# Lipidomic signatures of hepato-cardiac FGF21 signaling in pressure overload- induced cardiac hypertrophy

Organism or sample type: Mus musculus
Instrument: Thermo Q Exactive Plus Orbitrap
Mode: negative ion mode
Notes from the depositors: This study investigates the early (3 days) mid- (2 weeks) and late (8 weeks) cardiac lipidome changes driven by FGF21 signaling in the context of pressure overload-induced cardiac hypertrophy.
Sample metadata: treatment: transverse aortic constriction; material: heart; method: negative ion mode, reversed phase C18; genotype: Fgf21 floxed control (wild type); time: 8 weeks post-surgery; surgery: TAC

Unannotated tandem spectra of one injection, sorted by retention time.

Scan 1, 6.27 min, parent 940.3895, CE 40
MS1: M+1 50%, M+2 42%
78.958 515; 100.060 54; 104.888 66
115.919 824; 146.897 57; 158.975 163
162.892 259; 218.920 60; 226.956 68
241.859 68; 242.861 326; 255.235 96
257.846 68; 263.307 59; 580.152 128
908.401 1000

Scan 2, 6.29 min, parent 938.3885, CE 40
78.957 569; 152.994 100; 155.173 61
159.893 90; 160.891 329; 204.756 62
227.082 80; 239.862 139; 240.859 406
255.233 137; 275.722 73; 280.974 76
399.122 85; 445.819 73; 488.930 75
578.158 158; 906.399 1000

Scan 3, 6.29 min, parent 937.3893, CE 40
78.958 939; 78.962 126; 122.000 99
147.041 94; 158.893 105; 159.893 450
239.860 507; 296.861 95; 577.153 146
905.405 1000

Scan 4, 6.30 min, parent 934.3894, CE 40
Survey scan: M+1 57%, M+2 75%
78.957 928; 101.010 119; 127.832 134
152.994 154; 156.894 694; 203.979 166
236.861 930; 255.234 165; 316.115 138
388.900 165; 574.158 305; 769.712 152
773.713 174; 902.399 1000

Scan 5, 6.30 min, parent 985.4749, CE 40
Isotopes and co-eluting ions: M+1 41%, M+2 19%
78.957 1000; 99.924 221; 115.919 272
116.927 292; 179.892 294; 180.899 120
196.894 347; 328.313 63; 456.319 73
665.248 94; 806.426 133; 949.448 84
967.455 179; 985.476 536

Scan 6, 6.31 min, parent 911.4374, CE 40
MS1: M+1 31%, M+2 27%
78.957 1000; 97.064 129; 122.976 110
133.073 84; 139.079 96; 145.860 98
151.061 107; 167.906 110; 196.038 119
255.234 205; 256.237 129; 270.967 134
288.975 115; 420.348 120; 453.279 247
509.192 117; 555.203 326; 564.539 111
617.100 115; 648.802 116; 748.991 127
819.424 159

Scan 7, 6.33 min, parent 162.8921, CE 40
92.994 57; 116.920 15; 118.991 14
119.049 18; 142.992 39; 145.890 79
160.862 13; 162.893 1000

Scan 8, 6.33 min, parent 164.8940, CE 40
116.994 116; 121.028 49; 144.990 39
147.892 47; 152.088 32; 164.895 1000

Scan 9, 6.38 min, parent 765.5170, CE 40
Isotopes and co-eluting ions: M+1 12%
59.012 105; 78.958 805; 80.962 83
140.011 310; 255.233 810; 256.237 1000
257.239 566; 258.243 135; 279.233 79
283.243 273; 284.247 388; 285.250 246
286.254 89; 305.250 112; 327.233 470
328.237 1000; 329.240 737; 330.243 338
453.281 151; 454.285 197; 455.287 103
765.520 657

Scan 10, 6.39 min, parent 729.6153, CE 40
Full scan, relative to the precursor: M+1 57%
60.077 659; 74.095 596; 88.967 690
210.168 818; 250.167 664; 326.346 640
527.107 726; 573.013 1000

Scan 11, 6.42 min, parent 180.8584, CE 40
68.994 30; 79.956 24; 92.992 14
94.992 16; 102.034 12; 104.994 19
132.989 30; 136.982 22; 140.995 19
160.985 25; 161.002 15; 163.887 64
164.895 23; 180.858 1000

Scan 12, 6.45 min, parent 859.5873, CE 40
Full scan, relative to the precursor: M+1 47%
115.919 1000; 158.975 208

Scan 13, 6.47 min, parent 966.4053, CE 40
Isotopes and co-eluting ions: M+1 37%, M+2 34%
78.958 459; 115.919 589; 145.889 49
158.974 189; 160.892 47; 162.893 329
177.879 43; 183.044 40; 241.861 64
242.861 437; 427.141 72; 606.175 164
917.067 49; 934.418 1000

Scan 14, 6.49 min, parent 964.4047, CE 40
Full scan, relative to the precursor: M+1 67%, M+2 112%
72.949 50; 78.958 501; 152.995 64
159.893 175; 160.880 83; 160.891 350
216.920 65; 227.162 52; 238.861 51
239.860 241; 240.859 509; 255.722 50
281.248 65; 423.761 54; 604.180 136
771.886 60; 932.415 1000

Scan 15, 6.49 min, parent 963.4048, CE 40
78.957 498; 158.892 88; 159.893 310
168.891 47; 238.860 161; 239.860 468
239.992 45; 281.250 89; 349.371 47
541.834 58; 603.175 176; 705.681 53
931.416 1000

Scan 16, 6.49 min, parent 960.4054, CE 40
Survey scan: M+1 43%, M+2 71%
78.957 628; 140.899 107; 156.894 426
236.861 755; 244.272 81; 261.893 109
281.249 116; 375.444 82; 486.681 85
600.176 184; 785.904 94; 928.414 1000

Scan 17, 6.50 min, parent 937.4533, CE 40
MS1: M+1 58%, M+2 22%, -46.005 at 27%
68.018 66; 78.958 1000; 122.000 68
196.037 112; 224.103 71; 252.959 89
281.249 181; 282.252 92; 449.821 80
537.231 112; 553.219 185; 581.217 296
905.401 116

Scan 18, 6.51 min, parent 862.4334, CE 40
78.957 1000; 96.968 163; 152.995 215
223.002 74; 241.012 318; 242.017 52
279.233 307; 280.237 225; 283.264 396
284.267 264; 419.260 68; 420.262 48
581.312 44; 582.318 64

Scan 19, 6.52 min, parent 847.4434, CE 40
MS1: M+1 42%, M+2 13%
78.958 600; 99.924 147; 115.919 347
116.927 239; 147.956 27; 152.995 85
172.955 34; 179.891 272; 180.899 145
196.894 276; 235.919 31; 236.927 96
252.922 32; 255.234 164; 281.249 90
334.788 32; 435.124 62; 461.142 49
756.403 76; 799.423 54; 799.746 32
847.445 1000

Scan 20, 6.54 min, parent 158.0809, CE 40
58.028 154; 115.919 1000; 116.070 197
158.081 106

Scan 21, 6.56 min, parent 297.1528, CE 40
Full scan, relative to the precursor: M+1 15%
62.963 29; 183.011 521; 184.019 38
197.027 42; 216.009 24; 256.985 24
297.153 1000

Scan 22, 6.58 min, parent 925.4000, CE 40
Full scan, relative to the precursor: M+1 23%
78.957 645; 129.866 96; 162.893 490
162.905 98; 203.946 98; 242.860 546
255.234 233; 509.173 129; 722.633 112
875.406 1000; 890.109 110

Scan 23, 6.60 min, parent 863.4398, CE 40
78.957 1000; 96.968 139; 152.995 131
179.891 95; 180.901 58; 196.893 109
197.005 50; 223.002 58; 230.943 54
241.013 216; 279.233 210; 280.236 166
281.243 58; 283.265 228; 284.268 211
285.272 69; 529.701 55; 734.005 56
813.444 271

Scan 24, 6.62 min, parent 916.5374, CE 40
115.919 1000; 158.975 289

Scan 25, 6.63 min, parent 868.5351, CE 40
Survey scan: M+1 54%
78.958 951; 138.898 120; 152.995 418
199.060 152; 283.264 1000; 295.869 130
310.755 137; 363.954 140; 419.259 579
437.267 169; 462.784 141; 529.962 170
684.012 146; 723.497 448

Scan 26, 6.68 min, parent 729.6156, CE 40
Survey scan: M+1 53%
228.211 917; 305.253 842; 395.969 839
428.413 948; 595.846 1000

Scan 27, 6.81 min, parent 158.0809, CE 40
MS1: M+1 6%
58.028 227; 114.091 69; 115.919 1000
116.070 264; 140.071 50; 158.082 99

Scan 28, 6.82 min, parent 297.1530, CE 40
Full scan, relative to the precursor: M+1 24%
62.962 49; 183.011 518; 184.019 32
188.996 23; 197.026 43; 216.010 27
228.989 27; 236.997 30; 256.985 48
297.153 1000

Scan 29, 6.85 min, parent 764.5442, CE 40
78.958 212; 140.011 82; 241.217 147
255.233 674; 281.249 86; 303.233 147
329.249 1000; 452.279 88; 704.527 84

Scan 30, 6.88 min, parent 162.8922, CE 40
68.994 12; 91.018 10; 92.994 91
94.993 10; 116.920 10; 118.992 17
142.992 48; 145.890 66; 162.893 1000

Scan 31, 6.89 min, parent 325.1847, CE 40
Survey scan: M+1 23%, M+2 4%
183.011 385; 197.027 95; 216.009 18
325.185 1000

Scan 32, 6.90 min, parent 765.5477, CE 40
59.012 55; 78.958 535; 122.000 46
140.011 209; 196.037 114; 241.218 158
242.221 104; 255.233 887; 256.237 465
281.249 253; 282.252 176; 285.259 43
303.233 453; 304.236 370; 329.249 958
330.253 1000; 452.277 73; 453.280 69
479.295 42; 705.527 111

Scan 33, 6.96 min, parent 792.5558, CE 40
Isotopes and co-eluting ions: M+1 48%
68.086 121; 78.957 391; 117.032 127
144.039 132; 272.948 140; 283.243 389
301.217 248; 327.233 1000; 376.919 138
792.552 561

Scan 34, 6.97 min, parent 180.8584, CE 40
68.994 44; 79.956 27; 92.992 37
94.992 18; 130.992 13; 132.990 38
136.982 54; 139.075 13; 140.995 39
160.985 17; 161.002 25; 163.887 94
164.895 57; 180.858 1000

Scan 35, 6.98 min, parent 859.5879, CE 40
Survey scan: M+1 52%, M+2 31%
115.919 1000; 158.974 259

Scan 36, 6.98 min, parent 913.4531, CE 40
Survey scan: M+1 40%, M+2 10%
78.957 1000; 98.899 81; 164.137 80
169.018 80; 196.037 117; 281.248 160
300.964 85; 350.663 86; 396.187 89
508.421 87; 537.228 158; 553.227 138
559.132 83; 581.218 358; 603.204 116
655.537 103; 761.458 89; 821.436 184

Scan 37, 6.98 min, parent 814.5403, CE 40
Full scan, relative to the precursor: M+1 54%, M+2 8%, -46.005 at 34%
78.958 435; 180.841 167; 245.880 185
307.264 583; 327.233 1000; 594.674 194

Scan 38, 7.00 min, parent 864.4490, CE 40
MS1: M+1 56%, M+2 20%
78.957 1000; 99.924 241; 114.948 135
115.919 178; 141.959 123; 179.891 192
196.894 247; 269.249 365; 273.229 110
281.248 209; 283.243 160; 327.234 459
353.923 88; 515.891 100; 526.822 93
544.211 100; 804.411 158; 804.556 398
846.436 113; 864.448 414

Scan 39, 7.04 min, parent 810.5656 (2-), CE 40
152.995 106; 224.069 50; 259.243 57
283.264 177; 303.233 755; 419.256 70
464.312 97; 723.500 152; 750.546 1000

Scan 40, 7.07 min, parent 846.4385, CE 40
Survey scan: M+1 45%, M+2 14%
78.957 1000; 99.924 347; 115.919 216
141.959 118; 179.891 293; 180.900 119
196.894 440; 219.923 76; 239.239 217
327.233 73; 375.232 185; 444.540 77
459.160 63; 500.189 69; 502.201 389
600.770 62; 684.086 68; 756.341 60
786.396 114; 828.426 118; 831.829 69
846.441 359

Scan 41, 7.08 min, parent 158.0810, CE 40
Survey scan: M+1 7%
58.028 209; 114.091 70; 115.919 1000
116.070 267; 140.071 64; 158.081 101

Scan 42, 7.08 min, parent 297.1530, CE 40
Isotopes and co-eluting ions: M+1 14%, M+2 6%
62.962 34; 183.011 554; 184.019 33
197.027 61; 216.009 34; 228.989 23
256.984 42; 297.153 1000

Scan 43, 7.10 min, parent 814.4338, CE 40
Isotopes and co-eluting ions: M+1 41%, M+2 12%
78.957 1000; 99.924 275; 114.948 119
115.919 181; 141.959 219; 152.995 154
179.891 276; 188.931 72; 196.895 523
248.739 76; 255.233 444; 279.233 365
307.264 80; 327.233 258; 349.872 93
464.693 101; 540.181 89; 607.472 88
746.512 160; 754.385 405; 796.421 106
814.431 685

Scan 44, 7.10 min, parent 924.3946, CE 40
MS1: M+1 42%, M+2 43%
78.957 593; 115.919 118; 116.927 56
118.911 42; 146.897 74; 162.892 266
171.894 47; 225.857 81; 239.238 60
241.862 91; 242.860 448; 257.848 92
267.892 44; 380.660 42; 521.125 41
563.163 47; 564.158 181; 682.123 43
892.407 1000

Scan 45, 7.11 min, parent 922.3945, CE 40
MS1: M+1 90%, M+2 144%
78.958 547; 143.888 48; 143.898 44
144.897 86; 146.164 41; 159.893 117
160.891 226; 169.892 62; 185.924 55
223.855 57; 239.239 52; 239.861 196
240.859 314; 255.846 58; 303.204 47
519.116 44; 562.163 172; 890.406 1000

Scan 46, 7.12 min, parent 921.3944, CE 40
78.957 571; 142.889 52; 143.897 86
158.892 76; 159.893 314; 174.881 52
184.925 46; 222.858 86; 238.860 139
239.239 82; 239.861 434; 254.849 100
264.894 63; 445.100 41; 470.122 43
531.370 44; 561.165 179; 889.407 1000

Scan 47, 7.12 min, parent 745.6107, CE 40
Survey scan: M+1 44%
59.012 80; 78.958 412; 140.011 112
163.074 56; 226.927 74; 239.240 64
282.749 61; 283.244 370; 327.234 1000
414.891 78; 414.945 78; 436.282 325
699.603 158

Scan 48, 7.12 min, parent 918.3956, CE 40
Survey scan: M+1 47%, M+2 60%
78.958 729; 94.031 63; 139.890 84
140.899 144; 156.894 421; 157.825 65
165.894 84; 171.882 104; 236.861 617
239.239 135; 251.849 127; 261.891 93
319.936 69; 450.697 76; 519.056 81
558.164 177; 645.396 87; 802.699 76
886.406 1000

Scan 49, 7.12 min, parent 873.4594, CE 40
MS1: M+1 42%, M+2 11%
78.958 1000; 85.094 62; 87.918 60
99.925 183; 115.919 381; 116.927 261
152.995 154; 179.891 338; 180.899 102
196.894 407; 279.231 70; 283.265 189
296.024 59; 298.826 63; 452.396 68
708.631 70; 855.450 92; 873.460 858

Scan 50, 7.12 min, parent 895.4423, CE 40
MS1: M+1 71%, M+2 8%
78.957 1000; 126.107 74; 139.907 97
155.902 78; 187.891 80; 214.940 68
357.964 74; 436.283 107; 437.289 79
493.199 145; 495.218 206; 511.209 259
534.053 77; 539.208 407; 595.642 76
803.432 130

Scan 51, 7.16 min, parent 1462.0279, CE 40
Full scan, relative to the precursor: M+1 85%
140.010 95; 196.038 68; 239.238 53
255.233 342; 279.233 926; 283.243 124
327.233 511; 418.274 51; 436.286 178
714.510 637; 746.514 1000

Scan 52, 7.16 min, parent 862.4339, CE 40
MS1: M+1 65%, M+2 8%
78.957 1000; 94.087 50; 99.924 86
115.919 187; 116.927 326; 163.897 56
177.912 58; 178.883 98; 179.891 393
180.899 174; 196.895 490; 219.924 100
239.237 83; 327.233 300; 375.233 88
440.704 52; 492.349 64; 502.203 944
520.215 101; 540.704 53; 734.551 58
802.582 225

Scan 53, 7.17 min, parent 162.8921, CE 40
92.994 64; 94.992 10; 116.920 33
118.991 10; 119.049 16; 142.993 24
145.889 70; 155.205 10; 162.893 1000

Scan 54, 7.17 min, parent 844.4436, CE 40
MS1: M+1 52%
59.941 60; 78.957 1000; 85.032 61
96.959 118; 97.930 220; 113.925 126
115.919 340; 152.994 125; 158.974 83
177.897 240; 178.905 86; 194.899 413
239.239 141; 283.265 141; 375.232 130
396.935 64; 500.208 260; 699.500 119
705.566 64; 784.402 148; 785.053 70
844.440 235

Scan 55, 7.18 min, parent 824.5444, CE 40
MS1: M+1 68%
78.958 148; 93.905 49; 94.108 48
115.919 69; 181.930 56; 283.264 592
303.233 1000; 613.760 75; 824.545 512

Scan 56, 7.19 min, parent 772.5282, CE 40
63.886 46; 78.958 416; 140.011 50
201.790 49; 214.207 51; 283.242 325
327.233 1000; 329.251 76; 357.263 48
415.825 56; 444.289 66; 462.298 186
772.528 176

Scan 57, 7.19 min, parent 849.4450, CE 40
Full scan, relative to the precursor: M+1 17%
78.958 1000; 80.962 77; 99.924 120
101.922 89; 152.995 171; 161.920 62
179.891 119; 196.895 143; 198.893 165
239.239 89; 240.243 75; 283.266 153
297.281 249; 298.284 162; 327.234 178
328.237 89; 433.272 75; 434.275 82
504.208 153; 762.516 156; 789.399 124
831.427 75

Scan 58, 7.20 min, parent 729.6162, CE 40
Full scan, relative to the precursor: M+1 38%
60.088 806; 158.961 860; 305.847 878
334.061 1000

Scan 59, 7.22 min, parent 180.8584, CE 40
60.089 7; 79.956 10; 92.992 9
108.990 9; 132.990 13; 140.995 16
163.887 49; 164.895 27; 180.858 1000

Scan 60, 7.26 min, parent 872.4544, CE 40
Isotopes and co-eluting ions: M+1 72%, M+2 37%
78.958 1000; 99.924 318; 115.920 193
116.928 79; 141.959 78; 144.177 55
154.055 59; 179.892 305; 180.899 72
196.894 429; 265.253 102; 354.412 64
378.660 60; 401.245 62; 415.428 65
528.222 229; 812.410 167; 854.447 154
872.451 254

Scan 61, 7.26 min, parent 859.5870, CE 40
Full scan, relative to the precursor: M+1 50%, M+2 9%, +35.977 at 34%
115.919 1000; 158.975 303

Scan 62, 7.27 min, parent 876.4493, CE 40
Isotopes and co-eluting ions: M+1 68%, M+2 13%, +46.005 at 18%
64.918 80; 78.958 1000; 82.017 65
99.924 303; 115.919 235; 140.010 69
141.958 91; 152.995 112; 179.891 241
180.899 129; 196.894 330; 238.166 78
269.248 298; 308.824 82; 354.184 78
532.210 158; 816.399 157; 858.441 114
876.447 288

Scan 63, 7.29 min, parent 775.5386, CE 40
78.957 769; 100.001 162; 167.828 156
256.184 155; 279.234 320; 280.238 214
325.273 184; 327.235 238; 328.237 1000
329.242 360; 460.658 201; 465.310 267
741.164 181; 775.538 874
